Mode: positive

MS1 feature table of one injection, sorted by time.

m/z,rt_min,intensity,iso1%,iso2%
101.961,15.26,1.5e1,-,-
629.571,15.26,1.5e1,-,-
526.528,15.26,4.0e1,-,-
117.959,15.26,2.7e1,-,-
100.955,15.26,2.4e1,-,-
523.496,15.26,2.2e1,-,-
927.222,15.26,2.0e1,61,-
608.601,15.27,4.3e1,-,-
589.244,15.27,4.0e1,-,-
496.481,15.27,3.1e1,-,-
690.669,15.27,2.2e1,-,-
338.338,15.27,1.9e1,-,-
591.238,15.27,1.7e1,-,-
111.767,15.27,1.2e1,-,-
622.619,15.28,4.7e1,-,-
510.499,15.28,3.3e1,-,-
551.522,15.28,2.8e1,-,-
518.454,15.28,2.0e1,-,-
223.987,15.29,4.0e1,-,-
602.554,15.29,3.4e1,-,-
482.467,15.29,2.7e1,-,-
607.600,15.29,2.5e1,-,-
600.550,15.29,1.9e1,-,-
102.127,15.29,1.8e1,-,-
758.565,15.29,1.7e1,-,-
569.579,15.29,1.3e1,-,-
694.712,15.29,1.2e1,-,-
529.239,15.29,1.1e1,-,-
536.520,15.30,5.6e1,-,-
580.566,15.30,4.3e1,-,-
548.507,15.30,3.9e1,-,-
506.465,15.30,2.9e1,-,-
561.514,15.30,2.1e1,-,-
541.547,15.30,2.0e1,-,-
494.803,15.30,1.6e1,-,-
794.556,15.30,1.1e1,-,-
466.437,15.30,1.0e1,-,-
101.008,15.31,4.3e1,-,-
525.513,15.31,2.3e1,-,-
554.420,15.31,2.1e1,-,-
559.377,15.31,2.0e1,-,-
527.542,15.31,1.9e1,-,-
702.688,15.31,1.5e1,-,-
125.971,15.31,1.4e1,-,-
576.544,15.31,5.3e1,-,-
799.524,15.31,5.3e1,56,-
648.631,15.31,4.5e1,-,-
522.496,15.31,4.2e1,-,-
616.563,15.31,3.2e1,-,-
617.586,15.31,2.8e1,-,-
553.553,15.31,2.4e1,-,-
441.298,15.31,2.4e1,-,-
560.131,15.31,2.0e1,-,-
637.633,15.31,1.8e1,-,-
583.599,15.31,1.6e1,-,-
578.562,15.32,4.4e1,-,-
620.610,15.32,4.3e1,-,-
165.992,15.32,4.2e1,-,-
642.597,15.32,2.6e1,-,-
241.886,15.32,2.2e1,-,-
113.963,15.32,1.5e1,-,-
575.532,15.32,1.5e1,-,-
111.971,15.32,1.2e1,-,-
536.509,15.33,5.2e1,-,-
313.274,15.33,2.4e1,-,-
521.473,15.33,2.0e1,-,-
547.488,15.33,1.9e1,-,-
514.535,15.33,1.2e1,-,-
576.537,15.34,4.3e1,-,-
537.516,15.34,3.5e1,-,-
581.580,15.34,3.2e1,-,-
633.604,15.34,2.5e1,-,-
599.403,15.34,2.4e1,-,-
244.886,15.34,1.9e1,-,-
590.563,15.35,4.2e1,-,-
532.481,15.35,3.6e1,-,-
638.648,15.35,3.5e1,46,-
450.378,15.35,2.5e1,-,-
718.708,15.35,1.7e1,-,-
185.986,15.35,1.4e1,-,-
601.551,15.35,1.3e1,-,-
640.564,15.35,1.1e1,-,-
636.636,15.36,4.6e1,-,-
507.270,15.36,4.1e1,-,-
658.618,15.36,3.1e1,-,-
422.345,15.36,2.7e1,-,-
110.017,15.36,2.7e1,-,-
100.955,15.36,2.3e1,-,-
668.598,15.36,1.8e1,-,-
714.676,15.36,1.8e1,-,-
654.595,15.36,1.8e1,-,-
601.538,15.36,1.6e1,-,-
927.232,15.36,1.6e1,-,-
726.655,15.36,1.3e1,-,-
596.608,15.37,4.2e1,-,-
284.910,15.37,3.4e1,-,-
546.504,15.37,3.0e1,-,-
156.987,15.37,2.0e1,-,-
665.665,15.37,2.0e1,-,-
273.161,15.37,1.7e1,-,-
